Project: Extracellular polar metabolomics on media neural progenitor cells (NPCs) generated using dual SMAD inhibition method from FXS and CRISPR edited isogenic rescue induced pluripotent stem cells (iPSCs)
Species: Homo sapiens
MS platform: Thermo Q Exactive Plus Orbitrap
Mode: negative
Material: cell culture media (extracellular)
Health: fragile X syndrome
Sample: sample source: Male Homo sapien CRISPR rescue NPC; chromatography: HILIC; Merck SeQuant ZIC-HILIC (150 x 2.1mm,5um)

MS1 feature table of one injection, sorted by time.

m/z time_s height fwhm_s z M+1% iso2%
154.061 380 7.7e4 11 - - -
180.077 380 7.1e4 19 - - -
231.100 380 6.4e4 13 - - -
179.034 381 3.2e5 16 - - -
112.050 381 2.1e5 34 - - -
72.008 381 6.5e4 6 - - -
91.029 383 8.1e5 13 - - -
204.088 383 1.3e5 57 - - -
212.074 383 1.3e5 96 - - -
193.090 383 9.0e4 21 - - -
170.081 383 8.8e4 24 - - -
171.077 383 7.3e4 7 - - -
244.119 383 6.9e4 27 - - -
259.130 383 6.2e4 23 - - -
248.079 383 9.8e4 79 - - -
311.169 384 5.9e5 76 - - -
325.184 384 5.4e5 77 - - -
124.970 384 2.9e5 73 - - -
94.976 384 1.9e5 11 - - -
127.075 384 1.2e5 19 - - -
192.980 384 1.0e5 11 - - -
138.019 384 1.0e5 80 - - -
217.072 386 1.0e5 54 - - -
100.984 386 1.0e5 86 - - -
134.972 386 1.0e5 36 - - -
266.034 386 8.8e4 14 - - -
154.061 386 8.0e4 6 - - -
132.867 386 7.9e4 39 - - -
79.956 387 3.2e5 13 - - -
339.200 387 2.4e5 77 - - -
326.188 387 1.4e5 71 - - -
117.068 387 1.3e5 11 - - -
173.056 387 1.1e5 17 - - -
191.019 387 1.0e5 20 - - -
161.008 387 9.8e4 21 - - -
157.086 387 9.2e4 16 - - -
89.020 387 8.7e4 16 - - -
194.012 387 8.0e4 23 - - -
157.013 387 6.4e4 6 - - -
133.051 389 5.5e5 10 - - -
255.132 389 1.9e5 13 1 8 -
149.035 389 9.9e4 11 - - -
165.040 389 8.2e4 37 - - -
290.037 390 5.6e5 15 - - -
116.066 390 2.3e5 11 - - -
147.055 390 8.7e4 10 - - -
125.899 390 7.5e4 11 - - -
227.093 390 6.1e4 73 - - -
101.023 391 8.5e5 14 - - -
117.018 391 7.1e5 34 - - -
297.153 391 2.5e5 74 - - -
120.995 391 2.2e5 23 - - -
74.992 391 2.2e5 30 - - -
194.939 391 2.0e5 34 - - -
180.033 391 1.6e5 84 - - -
128.071 391 1.1e5 29 - - -
313.931 391 1.0e5 34 1 13 -
235.953 391 7.9e4 27 - - -
132.037 391 6.6e4 13 - - -
152.001 393 8.4e5 50 - - -
133.051 393 6.0e5 7 - - -
78.965 393 3.7e5 108 - - -
96.983 393 2.6e5 103 - - -
265.148 393 2.4e5 74 - - -
110.974 393 2.4e5 76 - - -
116.067 393 1.6e5 11 - - -
135.019 393 1.1e5 19 - - -
162.030 393 9.8e4 11 - - -
96.968 393 9.0e4 21 - - -
134.016 393 7.3e4 23 - - -
113.023 394 7.9e5 9 - - -
123.901 394 1.9e5 96 - - -
94.003 394 1.8e5 6 - - -
135.030 394 1.8e5 6 - - -
116.075 394 1.3e5 14 - - -
176.082 394 8.5e4 14 - - -
142.040 394 8.2e4 10 - - -
148.990 394 7.6e4 16 - - -
215.056 394 7.3e4 37 - - -
100.003 394 7.1e4 11 - - -
125.096 394 6.6e4 6 - - -
149.071 394 6.1e4 7 - - -
154.050 394 6.1e4 13 - - -
104.024 394 6.1e4 7 - - -
123.978 396 1.2e5 67 - - -
138.055 396 8.9e4 43 - - -
94.992 397 1.9e5 10 - - -
94.976 397 1.6e5 7 - - -
139.039 397 9.7e4 64 - - -
161.008 397 8.3e4 7 - - -
295.082 397 1.1e5 19 - - -
79.956 399 3.4e5 7 - - -
235.121 399 1.7e5 88 - - -
251.101 399 6.8e4 6 - - -
264.951 400 1.8e5 11 - - -
272.883 400 7.4e4 73 - - -
156.066 400 7.2e4 11 - - -
101.023 401 7.6e5 10 - - -
288.021 401 2.9e5 13 - - -
135.970 401 2.5e5 100 - - -
